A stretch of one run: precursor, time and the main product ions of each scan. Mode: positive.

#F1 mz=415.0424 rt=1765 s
x: [116.0527,128.1434,161.9469,172.1151,195.1018,195.1378,199.9347,205.9036,205.9897,206.0752,208.0749,229.9725,252.9881,253.0442,263.1546,273.8187,274.0970,284.0794,286.0350,339.0977,397.3218,413.3225]
I: [25,12,8,95,8,11,9,8,49,9,22,100,13,9,12,51,8,10,80,25,8,49]

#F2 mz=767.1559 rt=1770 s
x: [202.1085,202.1582,205.9910,206.0769,246.7401,264.1055,266.3246,273.8187,284.0782,391.2833,415.0413,418.2466,449.8625,471.1040,481.4341,534.5690,571.2752,647.8004,749.5029,756.6278,763.1578,765.5327]
I: [3,4,14,2,2,3,2,19,3,8,100,2,3,5,2,2,2,4,4,3,3,10]

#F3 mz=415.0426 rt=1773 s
x: [116.0527,128.1430,161.9436,172.1150,195.1006,195.1375,202.1597,205.9072,205.9935,206.0803,208.0754,229.9722,253.0387,263.1532,273.8183,284.0786,286.0344,311.3360,339.0973,395.3600,397.3318,413.3224]
I: [29,30,7,100,9,14,13,11,58,11,22,100,10,14,65,13,80,7,37,8,8,66]

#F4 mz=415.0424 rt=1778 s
x: [116.0526,128.1433,172.1151,173.1189,195.1376,199.9332,202.1595,205.9914,208.0752,229.9725,252.9882,253.0425,263.1528,265.8761,273.8188,284.0786,286.0347,309.0495,339.0975,375.4242,397.3099,413.3224]
I: [32,15,100,8,18,9,11,50,20,98,11,11,10,8,50,10,78,8,31,7,11,68]

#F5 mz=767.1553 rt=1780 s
x: [202.1580,205.9052,205.9909,233.8795,261.9878,264.1060,273.8191,358.9777,373.0445,391.2830,414.1967,415.0414,418.2253,471.1013,507.5423,516.0709,541.3224,612.3593,616.6592,647.7850,749.4970,765.5324]
I: [3,2,16,2,2,2,16,2,3,7,2,100,3,6,2,2,2,2,3,4,4,8]

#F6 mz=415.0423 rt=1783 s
x: [116.0527,128.1433,134.9658,172.1152,195.0879,195.1010,195.1373,202.1579,205.9048,205.9913,208.0755,229.9724,230.9753,253.0505,263.1531,273.8183,284.0786,286.0347,330.7043,333.8264,339.0974,413.3227]
I: [25,23,8,75,9,9,14,13,9,52,17,100,10,8,10,61,11,75,7,9,24,52]

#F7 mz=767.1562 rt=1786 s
x: [202.1573,205.9094,205.9953,206.0814,231.1376,253.0517,264.1050,265.0277,273.8185,274.0992,284.0787,391.2835,415.0413,422.7597,449.8707,471.1065,520.8896,564.5780,647.8105,738.8259,749.5046,765.5323]
I: [3,3,15,3,2,2,2,2,20,2,3,11,100,2,3,5,2,2,5,2,4,13]

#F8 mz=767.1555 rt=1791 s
x: [202.1584,205.9090,205.9954,206.0808,253.0427,264.1042,273.8185,284.0787,373.0883,385.1750,385.8507,391.2816,391.3179,415.0410,439.3841,449.8542,471.1057,593.9049,600.6254,618.6183,647.7899,765.5309]
I: [4,3,16,3,3,3,21,4,3,2,2,9,2,100,2,3,7,3,2,2,4,8]

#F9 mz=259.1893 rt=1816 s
x: [66.0428,81.0039,94.0551,102.1024,116.9197,139.9429,150.8666,151.8601,161.9499,185.1156,185.8680,199.9353,202.1568,203.1269,205.9106,205.9963,206.0828,225.1745,232.9146,253.0464,259.1893]
I: [2,2,2,2,2,2,2,2,4,5,2,3,5,43,3,18,4,2,2,3,100]

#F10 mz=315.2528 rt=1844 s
x: [86.9149,100.0260,115.0024,159.1333,161.9336,165.8575,175.9827,185.1168,199.9182,202.1548,203.1270,205.9061,205.9915,206.0779,237.9271,253.0219,259.1894,264.1057,265.8674,273.8181,284.0789,297.2396]
I: [1,1,1,1,2,1,2,7,2,2,39,3,12,2,1,2,100,2,2,14,2,2]

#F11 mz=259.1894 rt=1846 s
x: [66.8842,71.0863,98.0477,161.9403,163.8205,199.9272,202.1563,203.1270,205.9055,205.9919,220.7480,243.7225,248.1794,253.0322,257.0032,259.1893]
I: [6,6,6,8,6,8,14,32,10,49,7,7,6,8,7,100]

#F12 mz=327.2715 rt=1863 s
x: [109.1010,159.0834,174.9919,199.9165,202.1610,205.9877,206.0728,219.1770,237.9322,250.9993,272.0635,272.1070,272.1451,272.2261,272.2557,272.2927,272.3411,273.8187,284.0777,284.2745,309.1666,309.2051]
I: [38,58,25,10,14,52,11,23,7,100,8,8,8,9,8,15,9,11,10,7,10,7]

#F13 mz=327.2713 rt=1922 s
x: [109.1009,159.0836,161.9380,199.9306,201.1664,202.1616,202.1700,205.9084,205.9939,206.0795,217.1613,219.1769,220.1803,270.8805,271.9238,272.0807,272.0999,272.2672,272.2881,272.7036,273.8170,284.0801]
I: [31,2,2,2,87,3,11,2,15,3,12,100,14,2,2,2,2,2,3,3,4,2]

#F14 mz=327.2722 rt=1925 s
x: [85.1220,109.1010,118.1413,161.9439,197.0790,199.9310,201.1667,202.1604,205.8995,205.9866,217.1616,219.1772,223.0517,237.1887,244.0872,250.9996,253.0380,260.2047,264.1032,273.8185,278.8118,284.0785]
I: [2,29,2,2,2,3,90,2,3,13,10,100,2,2,2,8,3,2,3,17,2,4]

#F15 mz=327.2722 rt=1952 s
x: [109.1010,121.9917,138.9089,161.9402,168.9904,201.1667,202.1594,205.9038,205.9897,217.1615,219.1772,250.9995,253.0318,260.2015,264.1033,265.7594,265.7721,272.0500,273.8187,275.8405,284.0786,313.6989]
I: [27,3,3,5,4,57,6,4,26,10,100,12,4,4,5,4,4,3,30,4,5,3]

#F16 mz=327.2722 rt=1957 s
x: [91.0019,109.1010,161.9381,167.1485,173.1156,199.8882,199.9223,201.1665,202.1638,205.9937,217.1616,219.1770,243.9015,244.1909,250.9989,253.0250,261.0953,264.1043,273.8184,284.0803,315.2033,325.0882]
I: [5,22,6,5,4,4,6,72,9,35,10,100,5,5,20,6,5,7,47,10,5,4]

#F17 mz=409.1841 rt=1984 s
x: [116.0525,172.1149,175.0434,197.0598,199.9624,202.1661,204.0863,205.9048,205.9908,206.0759,237.1096,253.0315,264.1044,265.7299,273.8182,280.0306,281.0248,302.1703,302.6835,349.1978,351.1759,381.3836]
I: [15,100,2,2,1,2,2,2,11,2,3,2,2,2,14,25,1,2,1,2,2,2]

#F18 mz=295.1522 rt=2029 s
x: [70.9444,177.0885,186.8634,195.0989,196.1027,199.8383,202.1618,205.9046,205.9913,206.0767,221.1149,235.1306,236.0989,237.1093,238.1126,253.0265,264.1052,265.0724,267.2564,273.8188,277.2166,284.0791]
I: [3,7,4,48,3,4,6,4,26,6,4,8,3,100,7,4,5,4,3,28,5,4]

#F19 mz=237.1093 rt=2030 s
x: [59.0226,129.1116,149.9167,161.9429,179.0676,180.0705,199.9293,202.1634,205.9094,205.9960,206.0815]
I: [5,6,6,9,100,9,9,11,10,53,9]

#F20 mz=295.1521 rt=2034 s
x: [161.9395,195.0990,202.1644,205.9934,206.0803,235.1301,237.1093,238.1128,253.0314,271.2120,271.2995,271.3286,271.8249,271.9308,272.0020,272.2285,272.2523,272.3123,272.8595,273.0540,273.8184,277.2166]
I: [4,49,6,25,6,7,100,8,4,4,4,5,4,4,5,4,4,4,4,6,6,6]

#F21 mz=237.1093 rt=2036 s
x: [56.0269,82.0704,98.0206,133.8285,136.8338,137.9561,161.9338,163.0505,163.1040,179.0677,202.1623,203.8980,205.9052,205.9252,205.9907,206.0007,206.0778,223.2437]
I: [5,6,5,7,7,7,6,6,5,100,12,6,9,6,47,8,8,6]

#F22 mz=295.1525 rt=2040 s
x: [161.9405,195.0992,199.9265,202.1642,205.9047,205.9901,206.0761,207.0985,235.1298,237.1094,237.1452,238.1127,253.0306,272.0135,272.0491,272.1945,272.2328,272.2873,272.3079,273.8188,277.2147,284.0798]
I: [4,53,5,6,7,27,4,4,6,100,6,9,5,6,4,5,6,8,4,5,6,6]

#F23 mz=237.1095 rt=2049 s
x: [75.9555,77.0711,83.0018,117.0473,118.8692,121.8929,161.9384,168.1184,179.0676,182.9070,183.8188,199.9244,202.1604,205.9087,205.9951,206.0809]
I: [6,5,5,5,6,6,7,6,100,6,5,11,11,9,48,8]

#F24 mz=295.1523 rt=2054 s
x: [133.8351,177.0883,195.0992,196.1024,202.1626,205.9932,206.0789,235.1302,237.1094,238.1123,253.0331,271.8666,272.1396,272.2001,272.2379,272.2538,272.2863,272.3257,273.8209,277.1398,277.2164,284.0791]
I: [4,4,43,4,4,24,4,5,100,11,4,5,4,4,6,8,6,5,7,4,6,5]

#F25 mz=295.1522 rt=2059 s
x: [132.0792,179.0671,190.2447,195.0990,202.1633,205.9092,205.9944,206.0799,211.9698,221.1142,235.1308,237.1095,238.1137,243.9237,252.1542,253.0354,264.1053,265.9672,273.8191,277.2161,284.0807,285.2613]
I: [3,3,3,49,5,4,22,6,3,4,8,100,8,3,3,3,5,3,26,5,4,3]

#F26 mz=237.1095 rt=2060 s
x: [61.0700,69.0870,76.0685,87.9510,133.8335,161.9380,179.0676,180.0711,190.8983,193.0524,199.9247,205.9098,205.9879,205.9963,206.0813]
I: [4,4,5,4,5,6,100,6,5,5,6,10,8,38,5]

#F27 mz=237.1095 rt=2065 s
x: [68.0487,98.1069,117.8513,154.0157,154.1124,161.9425,171.0473,179.0676,180.0709,199.9276,202.1651,205.9069,205.9927,206.0775,230.8831]
I: [5,7,5,6,5,8,5,100,7,7,8,9,45,6,6]

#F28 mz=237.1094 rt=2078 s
x: [64.9807,65.8974,70.9289,71.9708,81.9143,86.1177,119.1176,120.0603,123.0409,146.9534,161.9458,179.0677,185.9496,199.9327,202.1116,202.1636,205.9078,205.9917,206.0774]
I: [5,5,5,6,6,5,5,5,6,5,6,100,5,8,7,12,7,47,7]

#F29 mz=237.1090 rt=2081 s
x: [57.0237,76.0472,91.8706,96.0504,99.0864,114.9405,122.8432,128.0709,134.8695,139.0118,149.8480,161.9395,168.9903,179.0673,179.8672,186.9800,199.9276,202.1618,205.9035,205.9901,206.0759,216.1044]
I: [5,5,5,5,5,5,5,5,6,6,6,6,5,100,5,6,8,12,9,44,8,5]

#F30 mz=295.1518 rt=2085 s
x: [72.9140,88.8777,123.0414,161.9401,177.0880,182.0722,195.0986,199.9253,202.1629,205.9043,205.9904,206.0765,212.2327,235.1301,236.0986,237.1088,238.1124,253.0300,264.1033,273.8183,277.2163,284.0779]
I: [2,2,4,4,4,2,44,5,5,3,21,3,2,8,3,100,4,2,3,25,3,5]

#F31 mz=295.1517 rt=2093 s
x: [161.9431,195.0986,202.1635,205.9855,206.0718,235.1292,236.0960,237.1089,238.1128,252.1050,253.0390,265.7943,265.8073,270.8402,271.8068,272.0815,272.1412,272.2165,272.3186,273.8184,277.2148,284.0778]
I: [4,42,5,23,3,6,3,100,8,3,3,3,4,4,3,4,4,4,5,6,4,4]

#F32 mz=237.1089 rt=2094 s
x: [56.0340,65.9665,84.1180,103.1320,106.9555,109.0443,119.8811,128.9401,138.9779,153.9995,164.1582,179.0672,180.0701,187.1272,198.9181,199.9268,202.1700,204.1785,205.8978,205.9833,206.0697]
I: [5,5,6,5,5,6,6,5,6,5,5,100,6,5,5,7,9,7,8,50,11]

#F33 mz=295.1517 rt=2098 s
x: [113.1500,142.0349,161.9310,195.0986,195.9698,199.9157,202.1662,205.8987,205.9852,206.0709,220.2279,235.1297,237.1088,238.1123,253.0189,264.1035,265.7690,270.7556,273.8186,277.2155,279.8466]
I: [3,3,6,45,3,4,6,3,23,4,3,8,100,7,5,3,4,3,30,6,3]

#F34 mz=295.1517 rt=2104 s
x: [118.1074,133.8270,137.9180,155.8670,167.9208,177.0882,189.2230,195.0987,202.1646,205.9066,205.9926,206.0779,235.1301,237.1090,238.1125,246.1673,264.1063,265.7935,265.9133,273.8188,277.2139,284.0777]
I: [2,3,2,3,2,4,2,48,4,4,22,4,9,100,6,2,4,3,3,26,6,5]

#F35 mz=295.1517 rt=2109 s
x: [101.9450,114.0505,123.0410,179.0668,195.0985,199.8819,199.9208,202.1154,202.1661,205.9078,205.9935,206.0798,207.0974,211.9677,221.9721,235.1299,237.1088,238.1127,264.1041,273.8185,277.2153,284.0791]
I: [3,3,3,4,50,3,3,3,5,6,22,4,3,3,3,10,100,8,5,28,6,6]

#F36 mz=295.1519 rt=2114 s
x: [161.9440,177.0879,190.2148,195.0989,202.1695,205.9963,206.0822,230.7865,235.1297,237.1091,238.1122,238.1429,252.2503,253.0717,260.9473,265.8167,265.8361,273.8186,274.1000,277.2168,282.3243,284.0788]
I: [3,4,3,42,4,22,5,3,10,100,8,3,3,3,3,4,3,25,3,4,3,5]

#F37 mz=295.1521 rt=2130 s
x: [161.9404,177.0882,179.0662,179.9969,195.0984,199.9262,202.1694,204.2517,205.9932,235.1299,237.1087,237.1448,238.1121,244.1782,249.7437,264.1040,265.7691,265.9044,265.9515,273.8183,277.2150,284.0775]
I: [3,3,3,3,45,5,4,2,21,9,100,4,10,3,3,4,3,2,3,24,4,4]

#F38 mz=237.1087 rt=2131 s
x: [59.0441,59.9485,105.9217,111.1287,113.1213,123.8709,136.8550,140.9179,143.8919,151.9456,163.1419,179.0672,180.0702,182.0503,200.1508,202.1647,205.9048,205.9912,206.0780,234.9505]
I: [5,5,5,5,6,5,6,5,6,5,6,100,7,6,6,11,10,46,6,5]

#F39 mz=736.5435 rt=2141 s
x: [202.1678,205.9083,205.9853,205.9951,264.1057,273.8184,334.8098,380.3154,381.3189,388.7246,406.8744,439.3893,449.8189,449.8692,460.4312,488.6834,519.2020,537.1837,577.3358,647.8028,663.4485,726.7071]
I: [12,8,6,47,9,57,6,100,21,6,7,18,7,8,6,6,7,7,6,15,10,6]

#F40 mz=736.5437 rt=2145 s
x: [199.9262,202.1708,205.9919,206.0776,253.0382,264.1042,273.8189,284.0782,368.3751,380.3151,381.3180,391.2080,391.2831,394.9696,433.9364,439.3879,449.8406,461.4168,470.4840,519.1502,552.0664,647.7795]
I: [7,10,51,10,7,8,59,10,7,100,23,8,9,8,7,17,10,7,7,7,8,15]

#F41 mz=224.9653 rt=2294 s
x: [69.9210,74.0876,90.9661,98.9840,115.0872,124.9995,138.1563,160.9762,161.8096,161.9800,162.9731,178.9855,193.1434,194.7757,199.9380,200.1765,202.0462,202.1769,205.9194,206.0041,206.0901,207.2391]
I: [6,6,6,27,6,25,6,100,6,10,90,7,6,6,10,7,8,12,10,57,13,6]

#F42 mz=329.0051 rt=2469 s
x: [98.9841,161.9507,174.9919,175.9949,176.9890,194.9748,195.0876,195.1035,195.1223,195.1378,199.9404,202.1819,205.9204,206.0056,250.9998,252.0031,252.9967,253.0535,253.1741,264.1057,273.8189,284.0794]
I: [13,1,29,1,14,5,8,1,5,2,1,1,2,8,51,9,100,1,1,1,11,2]

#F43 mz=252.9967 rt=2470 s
x: [60.0002,60.0707,98.9841,115.0709,135.0936,147.8791,166.8447,174.9918,175.9948,176.9889,185.2039,194.9749,195.0876,195.1223,195.1375,199.9395,202.1821,205.9183,206.0051,206.0505,206.0913,237.0114]
I: [3,4,100,4,5,5,4,73,4,77,4,22,31,22,6,6,12,7,38,6,6,4]

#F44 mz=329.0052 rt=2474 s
x: [98.9842,116.1532,144.1284,174.9921,176.9892,194.9750,195.0876,195.1231,202.1832,205.9228,206.0085,206.0953,251.0000,252.0035,252.9970,253.0330,253.0403,264.1045,273.8191,284.0794,286.9860,318.6973]
I: [13,1,1,31,15,8,8,4,2,1,9,1,54,8,100,2,2,2,11,2,1,1]

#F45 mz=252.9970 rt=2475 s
x: [69.0028,97.8621,98.9843,114.1505,123.0197,142.8638,161.9378,174.9922,176.0046,176.9892,194.9752,195.0876,195.1020,195.1227,195.1376,199.9223,202.1827,206.0077,206.0927,208.2338,221.1875,244.8743]
I: [5,5,100,5,4,5,9,68,5,70,26,36,5,14,8,8,9,40,7,4,5,5]

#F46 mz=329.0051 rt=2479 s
x: [98.9842,166.8203,171.7938,174.9920,176.9890,194.9750,195.0876,195.1226,195.1384,199.9213,206.0085,206.0944,250.9999,252.0031,252.9968,253.0262,264.1057,265.9085,273.8190,284.0788,289.1606,302.2259]
I: [12,1,1,29,15,4,8,5,2,2,9,1,53,6,100,1,1,1,11,3,1,1]

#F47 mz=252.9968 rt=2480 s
x: [90.0525,98.9841,104.8615,107.0583,110.9928,122.8394,161.9356,174.9920,175.9955,176.9891,194.9748,195.0876,195.1029,195.1225,195.1378,199.9209,202.1325,202.1816,205.0527,206.0067,206.0927,224.2140]
I: [5,100,4,5,4,5,6,70,6,59,23,33,5,22,7,5,7,7,6,36,5,4]

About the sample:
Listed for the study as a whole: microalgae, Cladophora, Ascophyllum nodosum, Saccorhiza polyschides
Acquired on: LTQ Orbitrap
Preparation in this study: Cultures with HP-20 resin, cells and resin extracted with ethyl acetate, dissolved in methanol at 1 mg/mL; ACE C18 column, water/acetonitrile with 0.1% formic acid gradient, LTQ Orbitrap, positive ESI, data-dependent MS/MS.
Extract: ethyl acetate
Strain: CCAP 931-7
Material: microalgal culture extract
Dataset: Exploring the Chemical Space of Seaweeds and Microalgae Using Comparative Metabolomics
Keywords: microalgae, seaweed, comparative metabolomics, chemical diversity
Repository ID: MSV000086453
